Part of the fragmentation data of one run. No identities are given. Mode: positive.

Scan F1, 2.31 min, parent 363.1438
Small peaks, up to 10%: 72.087; 84.086; 111.061; 113.076; 120.086; 130.091; 132.106; 140.076; 147.118; 150.059; 167.109; 169.102; 232.110; 261.108; 279.120 | Mid-size peaks, 10 to 30%: 86.040; 86.102; 110.076; 305.094 | Big peaks, over 30%: 260.107; 278.117; 304.095

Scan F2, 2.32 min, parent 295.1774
Small peaks, up to 10%: 86.100; 129.113; 131.057; 147.115; 149.059; 187.109; 277.167 | Mid-size peaks, 10 to 30%: 70.071; 84.087; 102.061; 110.072; 112.091; 121.091; 122.077; 130.092; 206.121; 218.121; 295.181 | Big peaks, over 30%: 84.050; 107.054; 120.086; 166.090

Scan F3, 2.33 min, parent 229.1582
Small peaks, up to 10%: 69.076; 87.108; 110.075; 117.079; 129.107; 130.089; 174.992; 200.953; 212.923 | Mid-size peaks, 10 to 30%: 72.087; 84.086; 175.126 | Big peaks, over 30%: 70.072; 86.102; 116.075

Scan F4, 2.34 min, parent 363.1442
Small peaks, up to 10%: 84.049; 86.101; 110.077; 111.059; 113.076; 120.085; 129.108; 132.106; 140.075; 143.123; 150.059; 176.077; 219.080; 232.112; 261.111; 279.116 | Mid-size peaks, 10 to 30%: 86.040; 260.105; 305.097 | Big peaks, over 30%: 278.117; 304.096

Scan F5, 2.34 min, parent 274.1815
Small peaks, up to 10%: 91.061; 116.075; 120.084; 130.070; 147.055; 175.126; 203.143; 235.954 | Mid-size peaks, 10 to 30%: 84.086; 110.076; 115.092; 129.107; 130.092; 136.082; 143.086; 147.117; 198.933; 216.946; 252.965 | Big peaks, over 30%: 86.103; 132.105; 234.955

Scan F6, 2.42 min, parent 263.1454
Small peaks, up to 10%: 69.076; 72.087; 104.058; 110.075; 130.071; 142.069; 150.062; 156.084; 179.076; 188.073; 234.954; 244.940; 250.149 | Mid-size peaks, 10 to 30%: 84.050; 84.087; 120.085; 132.085; 144.086; 159.096 | Big peaks, over 30%: 86.102; 137.065; 170.064

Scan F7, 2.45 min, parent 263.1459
Small peaks, up to 10%: 70.071; 72.086; 84.049; 104.057; 130.091; 133.036; 142.070; 146.064; 179.074; 188.072; 234.953; 250.147 | Mid-size peaks, 10 to 30%: 84.086; 110.077; 120.086; 130.069; 132.085; 144.085 | Big peaks, over 30%: 86.102; 137.064; 159.097; 170.064

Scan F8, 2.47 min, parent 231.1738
Small peaks, up to 10%: 69.077; 73.090; 87.106; 110.076; 117.077; 120.085; 130.091; 142.129 | Mid-size peaks, 10 to 30%: 70.071; 84.087; 132.107 | Big peaks, over 30%: 72.087; 86.102; 116.075

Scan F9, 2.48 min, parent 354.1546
Small peaks, up to 10%: 70.070; 84.087; 86.103; 110.074; 130.036; 130.091; 136.079; 147.116; 148.066; 152.074; 162.060; 200.108; 259.111; 271.146 | Mid-size peaks, 10 to 30%: 107.999; 118.037; 120.086; 129.106; 145.101; 224.092; 336.143 | Big peaks, over 30%: 147.063

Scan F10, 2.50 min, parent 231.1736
Small peaks, up to 10%: 84.087; 87.106; 117.078; 120.085; 130.091; 132.106 | Mid-size peaks, 10 to 30%: 70.072 | Big peaks, over 30%: 72.087; 86.102; 116.075

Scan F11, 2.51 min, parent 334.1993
Small peaks, up to 10%: 84.086; 110.076; 129.107; 131.093; 136.080; 169.138; 187.147; 197.132; 203.106; 243.137 | Mid-size peaks, 10 to 30%: 74.066; 84.050; 86.102; 112.081; 155.085; 157.101; 233.152 | Big peaks, over 30%: 102.060; 130.091; 132.106; 173.097; 175.112

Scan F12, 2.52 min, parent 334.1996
Small peaks, up to 10%: 84.087; 110.076; 120.086; 131.094; 136.080; 155.086; 185.095; 187.148; 197.133; 215.142; 272.163 | Mid-size peaks, 10 to 30%: 74.067; 84.050; 86.102; 102.060; 112.082; 132.106; 157.101; 173.096; 175.112; 233.154 | Big peaks, over 30%: 130.091

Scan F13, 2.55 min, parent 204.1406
Small peaks, up to 10%: 91.060; 93.076; 105.049; 107.055; 115.057; 121.089; 130.069; 132.085; 142.070; 143.078; 184.973 | Mid-size peaks, 10 to 30%: 86.101; 118.069; 130.091; 144.084; 146.064; 160.045 | Big peaks, over 30%: 84.087; 103.059; 120.086; 132.049; 178.054

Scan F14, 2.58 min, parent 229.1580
Small peaks, up to 10%: 84.086; 110.077; 117.079; 130.089 | Mid-size peaks, 10 to 30%: 72.087 | Big peaks, over 30%: 70.071; 86.102; 116.075

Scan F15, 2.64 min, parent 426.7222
Small peaks, up to 10%: 130.055; 137.083; 148.065; 183.085; 214.114; 244.134; 408.199 | Mid-size peaks, 10 to 30%: 84.087; 120.086; 129.106; 143.122; 147.082; 166.094; 181.112; 200.105; 209.105; 320.136; 380.210; 389.170 | Big peaks, over 30%: 86.102; 110.076; 136.080

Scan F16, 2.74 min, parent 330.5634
Small peaks, up to 10%: 134.065; 144.048; 190.054; 192.037; 202.021; 208.064; 210.047; 228.057; 246.011; 254.037; 283.034; 300.042 | Mid-size peaks, 10 to 30%: 163.062; 220.031; 238.042; 256.052; 264.021 | Big peaks, over 30%: 162.059; 282.031

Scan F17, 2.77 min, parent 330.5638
Small peaks, up to 10%: 134.064; 144.049; 163.063; 190.054; 192.037; 202.022; 208.065; 210.048; 220.032; 228.058; 236.028; 246.011; 254.037; 283.034; 300.042 | Mid-size peaks, 10 to 30%: 238.042; 256.053; 264.021 | Big peaks, over 30%: 162.059; 282.032

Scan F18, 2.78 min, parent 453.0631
Small peaks, up to 10%: 110.076; 120.086; 147.116; 166.090; 202.021; 208.063; 220.031; 244.134; 246.191; 254.038; 265.025 | Mid-size peaks, 10 to 30%: 86.102; 162.059; 238.043; 246.014; 256.052; 283.034; 300.042; 453.064 | Big peaks, over 30%: 245.190; 264.021; 282.032

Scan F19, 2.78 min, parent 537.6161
Small peaks, up to 10%: 163.063; 191.057; 209.068; 236.042; 246.010; 283.035; 300.041; 472.077 | Mid-size peaks, 10 to 30%: 264.022; 454.066; 471.073 | Big peaks, over 30%: 162.059; 190.054; 208.064; 282.032; 453.063

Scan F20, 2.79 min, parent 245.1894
Small peaks, up to 10%: 69.076; 116.055; 163.063; 174.027; 184.012; 190.023; 200.008; 208.031; 218.015; 228.058; 236.027 | Mid-size peaks, 10 to 30%: 134.065; 144.049; 192.038; 202.022; 210.048; 220.032; 238.042 | Big peaks, over 30%: 86.102; 162.059

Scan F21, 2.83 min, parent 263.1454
Mid-size peaks, 10 to 30%: 61.018; 84.086; 91.060; 110.075; 113.113; 129.108; 130.092; 141.107; 145.032; 162.060; 172.120; 177.057; 210.048; 215.143; 220.033; 238.042; 254.034; 256.053 | Big peaks, over 30%: 86.102; 104.059; 120.085; 170.064

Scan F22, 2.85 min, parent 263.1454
Small peaks, up to 10%: 110.075; 116.076; 129.107; 130.091; 136.080; 141.105; 149.064; 162.059; 169.138; 172.120; 210.046; 215.143; 238.042 | Mid-size peaks, 10 to 30%: 72.086; 84.087; 86.101; 103.059; 145.033; 170.064; 177.058 | Big peaks, over 30%: 104.058; 120.085

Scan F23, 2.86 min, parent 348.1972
Mid-size peaks, 10 to 30%: 70.072; 84.087; 104.058; 116.076; 129.106; 136.080; 146.062; 147.116; 156.081; 159.094; 162.059; 249.129; 282.003; 282.032; 300.015; 328.008 | Big peaks, over 30%: 72.087; 86.102; 110.075; 120.085; 150.063; 171.153

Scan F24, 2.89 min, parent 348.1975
Mid-size peaks, 10 to 30%: 116.075; 143.122; 146.065; 147.116; 150.064; 156.082; 201.128; 218.153; 300.015; 329.113 | Big peaks, over 30%: 72.087; 84.086; 86.102; 110.075; 120.085; 129.107; 130.091; 136.081; 162.059; 171.153; 173.132; 328.010

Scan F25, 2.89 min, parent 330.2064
Mid-size peaks, 10 to 30%: 70.071; 72.087; 102.061; 110.076; 116.075; 136.079; 146.064; 185.170; 215.141; 220.032; 243.139; 256.052; 264.023 | Big peaks, over 30%: 84.086; 86.102; 129.106; 130.091; 147.117; 162.059; 187.148; 238.042; 282.031

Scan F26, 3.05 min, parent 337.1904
Mid-size peaks, 10 to 30%: 72.086; 84.086; 129.107; 136.079; 146.066; 147.117; 162.061; 162.108; 206.121; 289.204; 296.163; 323.143 | Big peaks, over 30%: 70.071; 86.102; 110.075; 112.092; 120.085; 130.090; 167.075; 188.085; 322.142; 337.188

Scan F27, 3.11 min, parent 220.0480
Small peaks, up to 10%: 118.070; 120.085; 121.071; 129.056; 130.068; 132.049; 174.025; 186.027; 192.014; 192.038; 194.055; 203.022; 204.034 | Mid-size peaks, 10 to 30%: 107.054; 147.068; 184.012 | Big peaks, over 30%: 128.054; 146.064; 202.022

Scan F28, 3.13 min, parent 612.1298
Small peaks, up to 10%: 146.064; 249.030; 267.041; 284.047; 423.077; 440.086 | Mid-size peaks, 10 to 30%: 230.016; 422.076; 439.083 | Big peaks, over 30%: 248.026; 266.037; 421.073

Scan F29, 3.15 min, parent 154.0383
Small peaks, up to 10%: 104.054; 144.051; 145.056 | Mid-size peaks, 10 to 30%: 102.051; 117.057; 133.056 | Big peaks, over 30%: 128.054; 129.061; 130.069; 132.048; 146.064

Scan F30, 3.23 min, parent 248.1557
Small peaks, up to 10%: 91.059; 103.059; 104.067; 119.054; 120.061; 129.143; 156.125; 178.082; 179.090; 182.076; 197.100; 207.084; 211.077 | Mid-size peaks, 10 to 30%: 84.086; 107.054; 112.117; 113.076; 131.054; 210.071; 226.098 | Big peaks, over 30%: 155.122; 225.095

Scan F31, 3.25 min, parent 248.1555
Small peaks, up to 10%: 103.059; 104.067; 119.054; 120.062; 129.143; 156.126; 178.082; 179.090; 182.077; 197.099; 207.084; 211.077 | Mid-size peaks, 10 to 30%: 84.086; 91.059; 107.054; 112.117; 113.076; 131.054; 210.071; 226.098 | Big peaks, over 30%: 155.122; 225.095

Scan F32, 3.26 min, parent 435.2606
Mid-size peaks, 10 to 30%: 70.072; 72.087; 84.086; 120.086; 130.091; 147.117; 173.132; 228.110; 283.145; 329.687; 340.189 | Big peaks, over 30%: 86.102; 129.107; 185.169; 199.111; 204.138; 215.143; 227.107; 301.154; 318.180; 329.185; 431.263

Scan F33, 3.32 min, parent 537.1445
Small peaks, up to 10%: 86.102; 120.086; 129.106; 136.081; 143.123; 187.011; 191.074; 215.144; 224.035; 242.046; 243.139; 277.122; 372.086; 377.257; 390.097; 458.264 | Mid-size peaks, 10 to 30%: 259.052; 389.094 | Big peaks, over 30%: 205.021; 223.031; 241.041; 371.083

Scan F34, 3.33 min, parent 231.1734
Small peaks, up to 10%: 73.089; 105.076; 107.053; 110.076; 121.071; 132.106; 146.065; 167.044; 181.023; 202.018; 222.047 | Mid-size peaks, 10 to 30%: 86.102; 205.098; 220.027 | Big peaks, over 30%: 72.087

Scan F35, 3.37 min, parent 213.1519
Small peaks, up to 10%: 81.076; 83.055; 91.060; 94.078; 95.055; 97.069; 105.050; 105.074; 107.055; 136.125; 149.136; 151.114; 177.130 | Mid-size peaks, 10 to 30%: 79.060; 107.090; 133.106 | Big peaks, over 30%: 93.075; 135.121

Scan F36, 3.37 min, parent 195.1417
Small peaks, up to 10%: 81.076; 94.079; 95.055; 95.091; 107.056; 119.088; 128.051; 129.057; 131.089; 136.123; 137.065; 146.066; 147.067 | Mid-size peaks, 10 to 30%: 79.059; 91.061; 93.075; 105.050; 105.074; 107.091; 133.107; 135.048 | Big peaks, over 30%: 135.121

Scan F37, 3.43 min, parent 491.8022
Mid-size peaks, 10 to 30%: 136.080; 147.117; 229.158; 471.224 | Big peaks, over 30%: 70.071; 86.102; 120.085; 155.086; 155.122; 199.184; 226.121; 227.179; 279.139; 343.201; 346.129; 355.164; 421.214; 426.200; 466.272; 478.272; 489.234; 490.240

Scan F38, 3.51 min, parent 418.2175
Mid-size peaks, 10 to 30%: 70.071; 130.069; 130.091; 132.106; 157.136; 185.167; 197.133; 201.127; 263.141 | Big peaks, over 30%: 84.086; 86.102; 110.075; 120.085; 129.107; 132.084; 136.081; 143.121; 147.116; 159.096; 170.064; 187.148; 215.143

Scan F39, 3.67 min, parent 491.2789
Small peaks, up to 10%: 70.071; 110.076; 143.123; 147.116; 159.097; 185.168; 197.132; 200.150; 229.156 | Mid-size peaks, 10 to 30%: 86.102; 98.102; 116.075; 129.106; 136.080; 169.137; 171.154; 201.127; 263.142 | Big peaks, over 30%: 120.086; 145.065; 199.147; 227.143

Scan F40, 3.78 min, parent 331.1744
Small peaks, up to 10%: 110.075; 120.085; 260.158 | Big peaks, over 30%: 259.155; 331.176

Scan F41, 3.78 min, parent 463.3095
Mid-size peaks, 10 to 30%: 129.107; 187.113; 263.140; 329.186; 458.300 | Big peaks, over 30%: 86.102; 104.058; 110.076; 116.075; 120.085; 136.079; 147.117; 156.081; 158.103; 159.098; 173.132; 185.169; 201.128; 203.126; 260.200; 359.129; 377.140

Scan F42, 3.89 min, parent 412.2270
Small peaks, up to 10%: 104.058; 107.054; 110.076; 121.089; 132.084; 136.080; 156.083; 159.096; 166.091; 172.120; 237.163; 267.172; 313.158; 393.230 | Mid-size peaks, 10 to 30%: 72.087; 86.102; 137.063; 217.140; 219.153; 220.137; 250.147 | Big peaks, over 30%: 120.085

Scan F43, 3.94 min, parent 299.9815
Small peaks, up to 10%: 178.017; 194.979; 196.007; 203.031; 208.982; 226.991; 227.984; 236.999; 245.000; 245.998; 262.009; 283.974; 292.974 | Mid-size peaks, 10 to 30%: 189.967; 236.005; 281.008 | Big peaks, over 30%: 177.016; 193.976; 207.978; 225.988; 235.002; 243.998

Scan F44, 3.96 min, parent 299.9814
Small peaks, up to 10%: 178.020; 196.010; 203.032; 208.982; 226.990; 227.986; 236.999; 245.001; 245.995; 262.010; 282.011; 283.975; 292.975 | Mid-size peaks, 10 to 30%: 236.007; 281.008 | Big peaks, over 30%: 177.015; 189.967; 193.977; 207.977; 225.988; 235.003; 243.998

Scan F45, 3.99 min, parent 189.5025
Mid-size peaks, 10 to 30%: 97.017; 125.009; 128.059; 154.994; 176.006 | Big peaks, over 30%: 164.000; 164.020; 173.003; 177.016

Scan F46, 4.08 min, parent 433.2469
Small peaks, up to 10%: 132.083; 141.106; 147.119; 188.074; 190.090; 301.159; 375.200 | Mid-size peaks, 10 to 30%: 84.086; 86.102; 110.077; 130.070; 159.096; 175.090; 303.181; 362.189; 378.100; 420.146 | Big peaks, over 30%: 120.085; 129.107; 235.111; 263.142; 361.188

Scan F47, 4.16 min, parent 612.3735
Mid-size peaks, 10 to 30%: 86.103; 171.117; 227.107; 270.185; 318.181; 327.242; 337.255; 340.190; 393.242; 411.252; 431.262; 463.277; 467.240; 468.248; 478.262; 480.279; 536.265 | Big peaks, over 30%: 157.138; 185.132; 242.154; 462.270; 466.235

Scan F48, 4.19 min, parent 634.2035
Small peaks, up to 10%: 522.248; 535.224; 538.238; 554.249 | Mid-size peaks, 10 to 30%: 534.221 | Big peaks, over 30%: 536.236; 537.240

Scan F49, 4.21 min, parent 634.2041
Small peaks, up to 10%: 518.227; 522.248; 538.237; 554.248 | Mid-size peaks, 10 to 30%: 534.221 | Big peaks, over 30%: 536.237; 537.240

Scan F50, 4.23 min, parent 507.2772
Small peaks, up to 10%: 86.102; 95.090; 116.077; 121.089; 127.092; 137.100; 144.105; 145.067; 241.160; 242.163; 263.141; 264.149; 500.221 | Mid-size peaks, 10 to 30%: 120.085; 126.027; 213.164; 214.168; 221.157; 382.263; 436.259 | Big peaks, over 30%: 435.258; 507.277

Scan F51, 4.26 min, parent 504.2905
Small peaks, up to 10%: 86.101; 100.080; 112.117; 126.132; 127.093; 170.140; 197.132; 242.161; 264.146 | Mid-size peaks, 10 to 30%: 116.075; 120.086; 169.138; 214.167; 263.143 | Big peaks, over 30%: 213.163; 241.158

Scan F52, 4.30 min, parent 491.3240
Small peaks, up to 10%: 72.087; 87.104; 180.109; 214.168; 229.158; 261.165; 280.178; 285.105; 326.245; 367.183 | Mid-size peaks, 10 to 30%: 116.075; 120.086; 166.090; 186.171; 199.185; 227.180; 233.168 | Big peaks, over 30%: 86.102; 184.077; 185.169; 213.164; 279.174

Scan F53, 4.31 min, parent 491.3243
Small peaks, up to 10%: 72.087; 116.075; 121.089; 125.005; 200.188; 214.165; 227.178; 229.158; 234.172; 261.162; 280.176; 489.313 | Mid-size peaks, 10 to 30%: 166.091; 186.171; 199.185; 233.168; 279.175 | Big peaks, over 30%: 86.102; 120.085; 184.077; 185.169; 213.163

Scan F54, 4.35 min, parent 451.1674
Small peaks, up to 10%: 84.086; 137.065; 324.151; 369.191; 377.203; 433.154 | Mid-size peaks, 10 to 30%: 110.076; 120.086; 156.079; 288.200; 351.185; 370.071; 376.205; 388.081; 389.283; 435.285; 437.305; 448.228; 449.221; 449.245 | Big peaks, over 30%: 369.067; 387.077

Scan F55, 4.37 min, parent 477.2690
Small peaks, up to 10%: 247.087; 352.191; 369.196; 407.257; 433.159 | Mid-size peaks, 10 to 30%: 351.186; 406.250 | Big peaks, over 30%: 405.248; 477.269

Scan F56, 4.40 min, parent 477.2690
Small peaks, up to 10%: 95.091; 110.075; 116.077; 120.085; 156.081; 180.105; 187.148; 211.152; 247.087; 287.118; 333.173; 337.257; 352.191; 369.199; 407.255; 419.262; 451.171; 475.285 | Mid-size peaks, 10 to 30%: 351.188; 406.252 | Big peaks, over 30%: 405.248; 477.268

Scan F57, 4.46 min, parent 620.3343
Mid-size peaks, 10 to 30%: 207.124; 263.142; 455.267; 467.242; 473.286; 485.254; 503.264; 521.275; 522.255; 538.281; 591.316; 620.337 | Big peaks, over 30%: 148.008; 206.121; 277.194; 395.257; 454.272; 466.237; 472.283; 484.250; 502.261; 520.272

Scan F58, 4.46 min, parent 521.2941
Small peaks, up to 10%: 86.103; 110.077; 120.085; 121.104; 136.080; 147.122; 148.007; 167.075; 180.110; 213.168; 229.158; 247.088; 249.108; 378.157; 379.163; 451.496; 500.225; 518.302; 519.287 | Mid-size peaks, 10 to 30%: 450.279 | Big peaks, over 30%: 449.273; 521.295

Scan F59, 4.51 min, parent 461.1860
Small peaks, up to 10%: 116.075; 120.087; 159.122; 228.053; 250.148; 286.184; 304.194; 315.115; 316.107; 323.109; 355.137; 384.660; 393.658; 438.677 | Mid-size peaks, 10 to 30%: 137.064; 364.142; 372.155; 373.148; 384.153; 393.158; 459.284 | Big peaks, over 30%: 461.185

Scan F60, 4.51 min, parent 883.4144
Small peaks, up to 10%: 137.064; 250.147; 267.173; 298.110; 423.164; 493.198; 590.257; 615.236; 619.260 | Mid-size peaks, 10 to 30%: 315.137; 324.097; 422.162; 440.192; 589.255; 883.414 | Big peaks, over 30%: 323.094; 439.188; 617.251; 618.253

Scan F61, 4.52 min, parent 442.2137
Small peaks, up to 10%: 138.066; 298.112 | Mid-size peaks, 10 to 30%: 72.086; 110.077; 120.085; 121.107; 131.074; 145.033; 177.059; 179.075; 201.061; 251.152; 267.172; 353.251; 375.236; 422.166; 439.186; 439.309; 440.316 | Big peaks, over 30%: 137.065; 250.147; 323.094

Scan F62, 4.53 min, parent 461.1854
Small peaks, up to 10%: 86.103; 120.085; 130.055; 133.105; 136.068; 250.148; 265.089; 304.193; 307.093; 393.660; 452.181; 459.234 | Mid-size peaks, 10 to 30%: 137.064; 323.109; 364.141; 372.155; 372.651; 373.150; 384.154; 393.163; 459.283 | Big peaks, over 30%: 461.185

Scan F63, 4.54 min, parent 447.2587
Small peaks, up to 10%: 110.076; 124.080; 133.037; 134.032; 136.065; 137.062; 140.112; 145.105; 156.080; 159.123; 253.197; 351.186; 369.194; 445.260 | Mid-size peaks, 10 to 30%: 376.242 | Big peaks, over 30%: 375.237; 447.258

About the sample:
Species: Mus musculus
Instrument: impact
Preparation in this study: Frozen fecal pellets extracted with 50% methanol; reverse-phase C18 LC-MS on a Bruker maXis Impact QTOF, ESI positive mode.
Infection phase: post
Method: LC-MS C18 positive ESI, maXis Impact
Treatment: uninfected control
Time: day 49 post-infection
Extract: 50% methanol
Material: feces
Health: healthy
Latitude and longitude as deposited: 32.84 N, 117.26 W
